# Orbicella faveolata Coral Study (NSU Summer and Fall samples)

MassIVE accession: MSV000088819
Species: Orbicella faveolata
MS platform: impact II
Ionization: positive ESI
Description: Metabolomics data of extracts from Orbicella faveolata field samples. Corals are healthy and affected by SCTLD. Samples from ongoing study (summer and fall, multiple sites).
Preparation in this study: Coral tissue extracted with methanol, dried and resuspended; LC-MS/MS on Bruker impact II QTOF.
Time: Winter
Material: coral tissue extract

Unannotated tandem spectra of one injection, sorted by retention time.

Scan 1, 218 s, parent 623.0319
++++ (>60%)	540.0064 623.0316
+++ (25-60%)	331.9538 351.9605 393.9710 413.9768 415.9716 455.9872 475.9939 477.9895 558.0166
++ (5-25%)	125.9911 269.9368 287.9473 289.9432 290.9272 291.9384 329.9570 353.9565 395.9675 457.9832 541.0132

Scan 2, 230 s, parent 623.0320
++++ (>60%)	540.0063 623.0306
+++ (25-60%)	331.9553 393.9716 455.9861 475.9937 477.9895 558.0167
++ (5-25%)	125.9912 269.9376 289.9422 290.9266 291.9388 311.9475 329.9580 333.9496 351.9603 353.9546 395.9659 413.9760 415.9742 541.0073

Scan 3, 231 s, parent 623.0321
++++ (>60%)	540.0060 623.0318
+++ (25-60%)	331.9538 393.9705 455.9879 475.9934 477.9903 558.0153
++ (5-25%)	125.9913 269.9367 289.9437 290.9290 291.9387 309.9525 333.9512 351.9611 353.9551 373.9668 413.9764 415.9723 457.9835 541.0082

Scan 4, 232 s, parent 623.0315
++++ (>60%)	540.0063 623.0303
+++ (25-60%)	289.9433 331.9539 351.9604 393.9703 413.9772 415.9732 455.9870 475.9944 477.9895 558.0155
++ (5-25%)	125.9912 186.9634 269.9354 290.9261 291.9396 329.9580 333.9496 353.9566 373.9641 395.9654

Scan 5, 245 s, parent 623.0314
++++ (>60%)	540.0061 623.0310
+++ (25-60%)	331.9548 393.9710 455.9884 475.9934 477.9907
++ (5-25%)	125.9914 269.9373 289.9432 290.9267 291.9392 311.9483 333.9482 351.9600 353.9548 373.9644 413.9781 415.9732 457.9871 541.0101 558.0160

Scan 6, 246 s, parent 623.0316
++++ (>60%)	540.0069 623.0315
+++ (25-60%)	393.9711 475.9959 477.9894 558.0166
++ (5-25%)	125.9913 269.9358 287.9467 289.9435 291.9379 309.9532 331.9541 333.9497 349.9652 351.9604 353.9552 373.9639 413.9769 415.9732 455.9872 541.0082

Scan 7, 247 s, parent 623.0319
++++ (>60%)	540.0062 623.0304
+++ (25-60%)	331.9529 393.9698 413.9770 455.9877 475.9929 477.9898 558.0176
++ (5-25%)	125.9915 269.9372 287.9470 289.9430 290.9268 291.9384 311.9452 333.9499 351.9595 353.9557 373.9639 395.9666 415.9743

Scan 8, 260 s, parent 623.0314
++++ (>60%)	540.0067 623.0321
+++ (25-60%)	331.9547 393.9717 413.9789 455.9867 475.9946 477.9910 558.0159
++ (5-25%)	125.9909 269.9376 289.9446 290.9305 291.9396 311.9467 329.9580 333.9503 351.9616 353.9562 415.9724 457.9832 541.0051

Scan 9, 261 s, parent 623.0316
++++ (>60%)	540.0067 623.0320
+++ (25-60%)	331.9559 393.9713 413.9774 455.9869 475.9948 477.9892 558.0159
++ (5-25%)	125.9909 269.9378 274.9329 287.9485 289.9435 290.9285 291.9381 329.9582 351.9607 353.9569 373.9646 415.9728 541.0112

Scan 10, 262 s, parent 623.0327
++++ (>60%)	540.0074 623.0319
+++ (25-60%)	331.9529 393.9706 455.9877 475.9956 477.9901
++ (5-25%)	125.9917 267.9404 269.9381 274.9338 287.9471 289.9436 290.9278 311.9493 329.9596 333.9504 351.9595 353.9565 413.9774 415.9722 558.0175

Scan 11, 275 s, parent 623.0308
++++ (>60%)	540.0049 623.0305
+++ (25-60%)	331.9554 393.9725 475.9952 477.9890 558.0165
++ (5-25%)	125.9910 269.9368 289.9430 290.9277 291.9369 333.9493 349.9646 351.9593 373.9630 395.9651 413.9760 415.9750 455.9863

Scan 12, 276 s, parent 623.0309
++++ (>60%)	540.0067 623.0301
+++ (25-60%)	393.9710 413.9762 455.9886 475.9936 477.9897 558.0166
++ (5-25%)	125.9912 186.9628 269.9376 287.9466 289.9429 291.9402 311.9475 329.9578 331.9530 333.9491 351.9609 353.9548 373.9645 415.9731

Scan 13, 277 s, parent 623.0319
++++ (>60%)	540.0063 623.0324
+++ (25-60%)	331.9539 393.9716 413.9774 455.9877 475.9932 477.9904 558.0155
++ (5-25%)	125.9911 186.9633 269.9381 289.9425 290.9268 291.9395 311.9474 351.9600 352.9482 353.9563 395.9696 415.9738 541.0087

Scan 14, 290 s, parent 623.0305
++++ (>60%)	540.0070 623.0317
+++ (25-60%)	331.9539 393.9701 475.9940 477.9907
++ (5-25%)	125.9919 269.9371 287.9480 289.9433 290.9294 291.9376 351.9606 353.9560 373.9644 391.9739 413.9758 415.9736 455.9870 457.9827 541.0096 558.0162

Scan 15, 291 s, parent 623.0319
++++ (>60%)	540.0065 623.0317
+++ (25-60%)	331.9533 393.9700 455.9887 475.9934 477.9902 558.0159
++ (5-25%)	125.9908 269.9366 287.9482 289.9438 290.9262 291.9389 333.9497 349.9665 351.9602 353.9557 395.9668 413.9779 415.9745 457.9834

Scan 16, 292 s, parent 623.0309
++++ (>60%)	540.0074 623.0310
+++ (25-60%)	331.9545 393.9715 475.9942 477.9893 558.0172
++ (5-25%)	125.9915 186.9637 269.9362 287.9484 289.9435 290.9299 291.9393 311.9469 329.9596 351.9615 353.9572 413.9770 415.9736 455.9875 541.0104

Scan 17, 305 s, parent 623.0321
++++ (>60%)	540.0058 623.0316
+++ (25-60%)	393.9709 413.9760 455.9869 475.9921 477.9886 558.0172
++ (5-25%)	125.9911 269.9364 274.9323 287.9474 289.9435 291.9399 331.9530 333.9480 351.9593 353.9558 373.9650 415.9758

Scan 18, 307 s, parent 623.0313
++++ (>60%)	540.0059 623.0305
+++ (25-60%)	331.9534 393.9706 455.9862 475.9934 477.9899 558.0163
++ (5-25%)	125.9905 269.9359 289.9436 290.9268 351.9601 353.9567 413.9771 415.9714 457.9819 541.0060

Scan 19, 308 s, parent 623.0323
++++ (>60%)	540.0063 623.0311
+++ (25-60%)	393.9709 455.9880 475.9945 477.9896 558.0167
++ (5-25%)	125.9913 269.9369 274.9317 289.9433 290.9293 291.9389 311.9474 329.9583 331.9536 333.9508 351.9589 353.9573 373.9660 413.9778 415.9731

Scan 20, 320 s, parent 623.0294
++++ (>60%)	540.0061 623.0322
+++ (25-60%)	351.9607 393.9706 413.9773 475.9941 477.9895 558.0195
++ (5-25%)	125.9911 269.9374 287.9476 289.9435 290.9282 291.9378 311.9468 331.9535 395.9655 415.9747 455.9873 541.0093

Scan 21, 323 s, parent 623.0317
++++ (>60%)	540.0066 623.0310
+++ (25-60%)	393.9711 475.9934 477.9893
++ (5-25%)	125.9918 269.9376 289.9417 291.9392 329.9582 331.9531 333.9516 351.9610 373.9639 413.9779 415.9721 455.9880 541.0089 558.0154

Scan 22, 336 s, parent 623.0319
++++ (>60%)	540.0070 623.0312
+++ (25-60%)	331.9541 393.9700 413.9772 455.9873 477.9890 558.0172
++ (5-25%)	125.9913 245.9384 267.9404 269.9355 289.9433 290.9255 292.9227 311.9492 329.9570 351.9615 373.9638 415.9714 457.9825 475.9951

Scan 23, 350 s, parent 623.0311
++++ (>60%)	540.0071 623.0309
+++ (25-60%)	393.9704 413.9770 455.9866 475.9936 477.9895 558.0185
++ (5-25%)	125.9913 269.9377 289.9424 290.9301 311.9478 329.9596 331.9523 333.9486 351.9616 391.9744 415.9734 457.9844

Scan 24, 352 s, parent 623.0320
++++ (>60%)	540.0072 623.0322
+++ (25-60%)	331.9540 393.9710 413.9790 455.9875 475.9944 477.9894 558.0198
++ (5-25%)	125.9913 269.9367 287.9468 289.9430 290.9268 311.9468 329.9561 351.9609 352.9450 395.9673 415.9716 541.0066

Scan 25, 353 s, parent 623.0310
++++ (>60%)	540.0060 623.0311
+++ (25-60%)	393.9711 475.9951 477.9885
++ (5-25%)	125.9911 269.9354 287.9473 331.9521 333.9487 351.9593 395.9672 413.9759 415.9735 455.9848 558.0172

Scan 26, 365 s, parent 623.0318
++++ (>60%)	540.0074 623.0316
+++ (25-60%)	331.9546 393.9706 475.9930 477.9897 558.0189
++ (5-25%)	125.9915 186.9625 269.9385 274.9328 289.9434 291.9382 329.9583 333.9513 351.9623 413.9786 415.9744 455.9886 541.0108

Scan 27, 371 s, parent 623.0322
++++ (>60%)	623.0307
+++ (25-60%)	393.9700 475.9944 477.9903 540.0068
++ (5-25%)	125.9918 269.9352 289.9431 290.9277 291.9385 329.9587 331.9536 333.9492 351.9599 353.9562 373.9648 413.9770 415.9728 455.9865 558.0148

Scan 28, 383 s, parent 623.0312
++++ (>60%)	540.0067 623.0317
+++ (25-60%)	331.9547 393.9701 455.9867 475.9924 477.9882 558.0161
++ (5-25%)	269.9370 287.9460 289.9436 291.9381 351.9597 353.9566 413.9758 415.9734 541.0092

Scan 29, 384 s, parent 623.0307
++++ (>60%)	540.0063 623.0315
+++ (25-60%)	393.9714 475.9950 477.9906 558.0173
++ (5-25%)	125.9909 269.9353 274.9319 289.9432 290.9288 291.9403 311.9479 331.9544 333.9536 351.9604 413.9753 415.9720 455.9895 541.0079

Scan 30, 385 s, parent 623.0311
++++ (>60%)	623.0312
+++ (25-60%)	393.9701 477.9905 540.0057 558.0180
++ (5-25%)	125.9911 287.9498 289.9443 290.9255 291.9410 311.9494 331.9550 351.9610 413.9774 415.9750 455.9887 475.9945

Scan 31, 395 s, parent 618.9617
++++ (>60%)	187.1077 618.9648
+++ (25-60%)	110.0704 540.0067

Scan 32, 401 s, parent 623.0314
++++ (>60%)	540.0066 623.0310
+++ (25-60%)	393.9712 455.9861 475.9930 477.9883
++ (5-25%)	125.9915 269.9359 287.9464 289.9421 290.9286 291.9401 331.9523 351.9609 413.9771 415.9719 558.0164

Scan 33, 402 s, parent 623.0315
++++ (>60%)	540.0068 623.0314
+++ (25-60%)	331.9537 393.9714 455.9880 477.9900 558.0175
++ (5-25%)	125.9929 289.9434 290.9265 291.9380 329.9599 351.9591 353.9549 413.9772 415.9730 457.9825 475.9943

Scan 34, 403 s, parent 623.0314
++++ (>60%)	540.0057 623.0320
+++ (25-60%)	393.9701 455.9882 475.9937 477.9911 558.0182
++ (5-25%)	125.9915 269.9368 289.9426 291.9397 331.9526 351.9613 413.9761 415.9732 541.0105

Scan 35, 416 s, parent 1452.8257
++++ (>60%)	1452.8268
++ (5-25%)	1446.4915 1446.8224 1447.1610 1448.4882
+ (<5%)	136.0754

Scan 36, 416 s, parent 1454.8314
++++ (>60%)	1452.4915 1452.8256 1453.1608
+++ (25-60%)	1451.8217 1452.1587 1454.8308
++ (5-25%)	1446.1580 1446.4797 1446.8154
+ (<5%)	136.0764

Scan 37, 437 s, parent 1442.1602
++++ (>60%)	1442.1603
++ (5-25%)	136.0752 1435.8169

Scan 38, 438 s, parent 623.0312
++++ (>60%)	540.0072 623.0305
+++ (25-60%)	351.9608 393.9699 413.9770 415.9745 455.9884 475.9931 477.9893 558.0146
++ (5-25%)	125.9916 269.9362 289.9426 331.9523 333.9482

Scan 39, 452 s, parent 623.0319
++++ (>60%)	540.0073 623.0314
+++ (25-60%)	393.9708 455.9883 475.9942 477.9896 558.0184
++ (5-25%)	269.9373 289.9424 290.9288 331.9547 351.9601 413.9778 415.9712 541.0076

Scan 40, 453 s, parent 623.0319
++++ (>60%)	540.0068 623.0315
+++ (25-60%)	393.9698 475.9934 477.9908 558.0182
++ (5-25%)	125.9918 269.9378 289.9438 291.9374 331.9542 351.9595 353.9550 413.9753 415.9734 455.9867

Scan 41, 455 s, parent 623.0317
++++ (>60%)	540.0068 623.0301
+++ (25-60%)	393.9710 415.9740 455.9879 475.9951 477.9901
++ (5-25%)	125.9909 269.9377 274.9308 287.9472 289.9442 290.9266 311.9484 329.9564 331.9543 351.9600 353.9553 413.9764 558.0148

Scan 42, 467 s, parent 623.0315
++++ (>60%)	540.0056 623.0305
+++ (25-60%)	393.9708 455.9870 475.9927 477.9900
++ (5-25%)	125.9916 269.9362 287.9470 289.9441 331.9549 351.9608 353.9551 413.9769 415.9712 558.0198

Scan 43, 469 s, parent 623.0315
++++ (>60%)	540.0071 623.0318
+++ (25-60%)	331.9524 393.9708 475.9935 477.9887 558.0172
++ (5-25%)	289.9431 290.9278 329.9585 351.9610 413.9767 415.9739 455.9883 541.0072

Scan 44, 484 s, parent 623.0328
++++ (>60%)	540.0072 623.0310
+++ (25-60%)	331.9534 393.9708 475.9938 477.9906 558.0173
++ (5-25%)	125.9908 269.9370 289.9443 290.9272 291.9388 311.9463 351.9603 373.9651 413.9763 415.9730 455.9891

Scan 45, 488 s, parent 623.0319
++++ (>60%)	540.0071 623.0312
+++ (25-60%)	331.9543 393.9703 413.9768 455.9885 475.9953 477.9899 558.0158
++ (5-25%)	125.9912 269.9363 287.9477 289.9438 333.9513 351.9614 415.9741

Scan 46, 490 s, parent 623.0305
++++ (>60%)	540.0067 623.0296
+++ (25-60%)	393.9711 455.9889 475.9951 477.9903
++ (5-25%)	125.9919 269.9380 287.9470 289.9426 290.9300 291.9373 331.9547 333.9508 351.9599 395.9667 413.9768 415.9738 457.9851 558.0182

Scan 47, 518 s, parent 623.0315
++++ (>60%)	540.0067 623.0318
+++ (25-60%)	331.9541 393.9718 475.9946 477.9889 558.0180
++ (5-25%)	125.9913 269.9375 289.9436 291.9388 351.9612 353.9559 413.9767 415.9756 455.9886

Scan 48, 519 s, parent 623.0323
++++ (>60%)	540.0056 623.0302
+++ (25-60%)	393.9697 455.9875 475.9963 477.9900 558.0159
++ (5-25%)	125.9911 269.9375 289.9429 290.9271 331.9541 333.9484 351.9605 353.9550 413.9781 415.9724 457.9812

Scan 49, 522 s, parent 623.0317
++++ (>60%)	540.0065 623.0317
+++ (25-60%)	331.9554 393.9698 413.9781 455.9868 475.9948 477.9902 558.0164
++ (5-25%)	125.9921 269.9366 274.9317 289.9448 290.9278 291.9399 329.9560 351.9600 415.9723

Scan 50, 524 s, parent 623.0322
++++ (>60%)	540.0054 623.0314
+++ (25-60%)	393.9711 475.9957 477.9906
++ (5-25%)	269.9389 289.9430 309.9528 331.9538 351.9601 413.9762 415.9723 455.9872 558.0158

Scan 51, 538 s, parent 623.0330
++++ (>60%)	540.0066 623.0310
+++ (25-60%)	393.9705 455.9863 475.9939 477.9913
++ (5-25%)	125.9912 269.9366 289.9441 291.9386 331.9520 351.9594 413.9768 415.9732 558.0145

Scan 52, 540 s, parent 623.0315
++++ (>60%)	540.0056 623.0293
+++ (25-60%)	331.9518 393.9704 413.9774 415.9722 455.9893 475.9932 477.9897 558.0173
++ (5-25%)	125.9911 186.9638 269.9373 287.9462 289.9433 329.9559 351.9580 353.9572

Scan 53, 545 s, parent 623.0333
++++ (>60%)	540.0051 623.0305
+++ (25-60%)	393.9710 455.9863 475.9935 477.9893
++ (5-25%)	125.9912 269.9364 287.9463 289.9440 291.9390 311.9464 329.9575 331.9536 351.9602 413.9772 415.9745 558.0184

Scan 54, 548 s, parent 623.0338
++++ (>60%)	540.0051 623.0301
+++ (25-60%)	331.9527 393.9694 413.9763 455.9884 475.9921 477.9874 558.0139
++ (5-25%)	125.9904 267.9429 289.9437 290.9262 291.9381 333.9508 351.9603 391.9746 415.9714 457.9806

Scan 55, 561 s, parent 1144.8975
++++ (>60%)	474.1872 1144.8978
+++ (25-60%)	277.1183 475.1909
++ (5-25%)	249.1240 278.1214 282.1812 377.1350 380.1815 390.2024 493.2664 503.2151 616.2980 617.3022 1108.5537
+ (<5%)	152.0704 226.1182 227.1030 476.1951 1109.5575

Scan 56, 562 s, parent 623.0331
++++ (>60%)	540.0059 623.0304
+++ (25-60%)	331.9536 393.9694 455.9854 475.9939 477.9908 558.0170
++ (5-25%)	125.9907 269.9377 287.9499 289.9438 290.9283 291.9385 351.9609 413.9781 415.9705 457.9805

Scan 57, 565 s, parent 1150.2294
++++ (>60%)	474.1875 1150.2300
+++ (25-60%)	277.1184 380.1815 475.1899
++ (5-25%)	152.0708 226.1175 227.1022 249.1233 278.1215 390.2027 493.2665 1108.5521 1109.5577 1144.5641 1144.8960 1145.2262 1145.5640 1145.9023 1146.2372 1146.5693 1146.9049

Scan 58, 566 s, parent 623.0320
++++ (>60%)	540.0065 623.0308
+++ (25-60%)	331.9549 393.9711 413.9753 415.9720 455.9891 475.9951 477.9910 558.0171
++ (5-25%)	125.9917 269.9353 289.9436 290.9257 311.9454 329.9573 351.9590

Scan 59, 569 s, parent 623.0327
++++ (>60%)	540.0064 623.0328
+++ (25-60%)	393.9710 455.9886 475.9948 477.9902
++ (5-25%)	125.9917 204.9739 269.9367 289.9439 290.9272 291.9395 329.9587 331.9547 351.9599 353.9560 373.9658 413.9766 415.9728 457.9847 558.0176

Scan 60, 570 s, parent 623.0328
++++ (>60%)	540.0070 623.0316
+++ (25-60%)	331.9539 393.9713 413.9761 455.9874 475.9945 477.9901 558.0167
++ (5-25%)	125.9914 269.9387 289.9436 291.9398 309.9536 311.9469 329.9585 333.9519 351.9608 373.9658 395.9695 415.9734 541.0076

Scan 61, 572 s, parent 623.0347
++++ (>60%)	540.0057 623.0288
+++ (25-60%)	393.9719 413.9771 455.9881 475.9921 477.9898 558.0181
++ (5-25%)	125.9906 269.9371 289.9442 290.9258 291.9401 331.9540 333.9499 351.9600 353.9557 415.9710

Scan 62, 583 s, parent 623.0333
++++ (>60%)	540.0061 623.0314
+++ (25-60%)	331.9557 393.9709 455.9878 477.9883 558.0162
++ (5-25%)	125.9910 186.9637 269.9361 274.9306 287.9499 289.9427 291.9390 351.9616 413.9775 415.9720 475.9924

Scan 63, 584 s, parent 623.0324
++++ (>60%)	540.0067 623.0320
+++ (25-60%)	331.9531 393.9717 475.9959 477.9911 558.0165
++ (5-25%)	125.9907 269.9371 287.9464 289.9408 329.9570 333.9482 351.9608 373.9644 413.9789 415.9745 455.9892 541.0120
